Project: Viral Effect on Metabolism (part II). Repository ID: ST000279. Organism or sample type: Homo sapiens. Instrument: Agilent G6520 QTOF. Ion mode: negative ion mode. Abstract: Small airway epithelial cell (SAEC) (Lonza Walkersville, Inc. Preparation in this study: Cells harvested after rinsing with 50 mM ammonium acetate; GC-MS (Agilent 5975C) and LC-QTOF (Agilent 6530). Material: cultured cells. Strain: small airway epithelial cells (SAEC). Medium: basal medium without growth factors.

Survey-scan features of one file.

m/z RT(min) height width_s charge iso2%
404.235 1.77 3.6e3 12 - -
543.302 1.77 3.4e3 9 - -
457.285 1.77 3.3e3 15 - -
650.416 1.77 3.3e3 12 - -
486.260 1.77 3.3e3 5 - -
538.329 1.77 3.2e3 16 - -
699.437 1.77 3.1e3 6 - -
289.120 1.77 2.9e3 8 - -
194.060 1.77 2.8e3 10 - -
545.302 1.77 2.7e3 10 - -
306.154 1.77 2.7e3 11 - -
757.443 1.77 2.6e3 10 - -
234.054 1.77 2.6e3 6 - -
688.393 1.77 2.4e3 7 - -
527.285 1.77 2.3e3 7 - -
541.301 1.77 2.2e3 4 - -
532.306 1.77 2.2e3 9 - -
738.487 1.77 2.1e3 8 - -
687.380 1.77 2.0e3 6 - -
528.288 1.77 1.9e3 8 - -
559.311 1.77 1.8e3 6 - -
547.300 1.77 1.8e3 9 - -
652.388 1.77 1.7e3 7 - -
507.303 1.77 1.7e3 11 - -
717.431 1.77 1.7e3 4 - -
679.376 1.77 1.7e3 8 - -
609.362 1.78 5.1e3 4 1 -
180.997 1.78 4.5e3 9 - -
502.261 1.78 4.0e3 11 - -
262.078 1.78 3.8e3 10 - -
531.293 1.78 3.7e3 10 - -
271.031 1.78 3.4e3 6 - -
501.286 1.78 3.4e3 13 - -
469.268 1.78 2.7e3 14 - -
456.263 1.78 2.6e3 13 - -
618.343 1.78 2.5e3 6 - -
369.108 1.78 2.3e3 8 - -
373.231 1.78 2.0e3 9 - -
479.283 1.78 2.0e3 8 - -
533.294 1.78 2.0e3 6 - -
333.170 1.78 1.7e3 6 - -
455.264 1.78 1.7e3 5 - -
577.303 1.78 1.6e3 7 - -
351.097 1.80 5.3e3 10 - -
261.131 1.80 4.4e3 16 - -
430.251 1.80 3.8e3 13 - -
499.285 1.80 3.6e3 7 - -
420.258 1.80 3.6e3 4 - -
345.094 1.80 3.4e3 8 - -
500.271 1.80 3.3e3 6 - -
406.251 1.80 3.3e3 14 - -
574.317 1.80 3.1e3 8 - -
556.324 1.80 2.9e3 14 - -
498.275 1.80 2.9e3 6 - -
617.358 1.80 2.8e3 11 - -
544.309 1.80 2.4e3 10 - -
383.122 1.80 2.3e3 30 - -
405.227 1.80 2.2e3 5 - -
393.210 1.80 2.2e3 9 - -
627.371 1.80 2.0e3 10 - -
428.262 1.80 1.9e3 7 - -
525.301 1.80 1.8e3 7 - -
382.202 1.80 1.8e3 8 - -
276.052 1.80 1.7e3 4 - -
309.075 1.80 1.7e3 10 - -
494.297 1.82 5.0e3 12 - -
514.300 1.82 5.0e3 6 - -
472.262 1.82 4.7e3 14 - -
663.362 1.82 4.6e3 13 - -
497.282 1.82 4.3e3 10 - -
488.284 1.82 4.3e3 12 - -
471.270 1.82 4.0e3 10 - -
495.283 1.82 3.9e3 19 - -
274.057 1.82 3.7e3 7 - -
339.034 1.82 3.2e3 6 - -
540.318 1.82 3.0e3 4 - -
337.215 1.82 2.8e3 4 - -
254.964 1.82 2.8e3 8 - -
563.353 1.82 2.8e3 17 - -
388.141 1.82 2.8e3 9 - -
323.203 1.82 2.7e3 10 - -
381.186 1.82 2.6e3 8 - -
557.314 1.82 2.5e3 12 - -
429.251 1.82 2.2e3 7 - -
277.055 1.82 1.9e3 5 - -
277.013 1.82 1.8e3 6 - -
503.289 1.83 4.9e3 16 - -
347.216 1.83 4.4e3 17 - -
230.989 1.83 3.9e3 7 - -
530.302 1.83 3.2e3 11 - -
173.960 1.83 3.2e3 18 - -
318.263 1.83 3.0e3 12 - -
301.237 1.83 2.9e3 11 - -
381.192 1.83 2.9e3 9 - -
228.934 1.83 2.8e3 7 - -
519.299 1.83 2.5e3 11 - -
235.113 1.83 2.4e3 12 - -
357.225 1.83 2.3e3 8 - -
584.347 1.83 1.8e3 11 - -
366.232 1.83 1.8e3 8 - -
